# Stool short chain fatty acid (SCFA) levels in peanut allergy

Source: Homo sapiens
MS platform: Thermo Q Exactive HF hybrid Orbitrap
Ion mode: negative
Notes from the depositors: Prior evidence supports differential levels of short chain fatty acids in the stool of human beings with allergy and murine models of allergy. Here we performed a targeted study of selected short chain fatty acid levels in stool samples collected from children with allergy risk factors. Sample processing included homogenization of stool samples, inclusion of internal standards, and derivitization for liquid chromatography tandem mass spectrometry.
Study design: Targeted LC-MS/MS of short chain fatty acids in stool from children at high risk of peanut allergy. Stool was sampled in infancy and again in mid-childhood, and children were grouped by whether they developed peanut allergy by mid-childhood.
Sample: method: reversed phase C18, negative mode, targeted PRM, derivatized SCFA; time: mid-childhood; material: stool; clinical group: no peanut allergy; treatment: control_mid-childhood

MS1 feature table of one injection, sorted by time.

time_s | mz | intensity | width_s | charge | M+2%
467 | 185.9685 | 6.5e3 | 3 | - | -
467 | 263.0153 | 6.5e3 | 24 | - | -
467 | 424.8192 | 5.9e3 | 16 | - | -
467 | 297.0172 | 5.5e3 | 2 | - | -
467 | 353.1627 | 9.0e3 | 3 | - | -
467 | 231.0088 | 6.0e3 | 11 | - | -
467 | 189.1129 | 2.2e4 | 26 | - | -
467 | 158.0816 | 5.4e3 | 2 | - | -
468 | 195.9243 | 5.7e3 | 6 | - | -
468 | 235.9906 | 1.6e4 | 3 | - | -
468 | 347.0675 | 6.1e3 | 2 | - | -
468 | 320.0482 | 6.0e3 | 2 | - | -
468 | 236.7590 | 5.6e3 | 2 | - | -
468 | 295.0416 | 5.5e3 | 2 | - | -
468 | 338.1595 | 1.0e4 | 3 | - | -
468 | 174.9972 | 7.6e3 | 5 | - | -
468 | 301.1763 | 1.1e4 | 3 | - | -
468 | 365.1783 | 6.6e3 | 2 | - | -
468 | 242.8749 | 6.5e3 | 10 | - | -
468 | 180.8126 | 5.6e3 | 5 | - | -
469 | 288.0764 | 7.3e3 | 5 | - | -
469 | 315.0954 | 6.9e3 | 3 | - | -
469 | 289.9373 | 6.1e3 | 8 | - | -
469 | 303.0277 | 9.5e3 | 50 | - | -
469 | 348.9899 | 7.0e3 | 2 | - | -
469 | 345.0386 | 6.9e3 | 29 | - | -
469 | 297.0372 | 6.8e3 | 26 | - | -
469 | 190.9934 | 9.9e3 | 6 | - | -
469 | 314.8514 | 6.1e3 | 4 | - | -
469 | 269.0259 | 5.6e3 | 2 | - | -
470 | 155.8649 | 6.5e3 | 27 | - | -
470 | 202.9936 | 5.7e3 | 6 | - | -
470 | 271.0416 | 8.2e3 | 41 | - | -
470 | 160.9821 | 6.1e3 | 9 | - | -
470 | 252.9944 | 5.5e3 | 10 | - | -
470 | 260.0049 | 5.4e3 | 7 | - | -
471 | 326.9891 | 8.4e3 | 21 | - | -
471 | 218.9634 | 6.3e3 | 14 | - | -
471 | 308.1450 | 1.1e4 | 3 | - | -
472 | 362.1731 | 7.3e3 | 1 | - | -
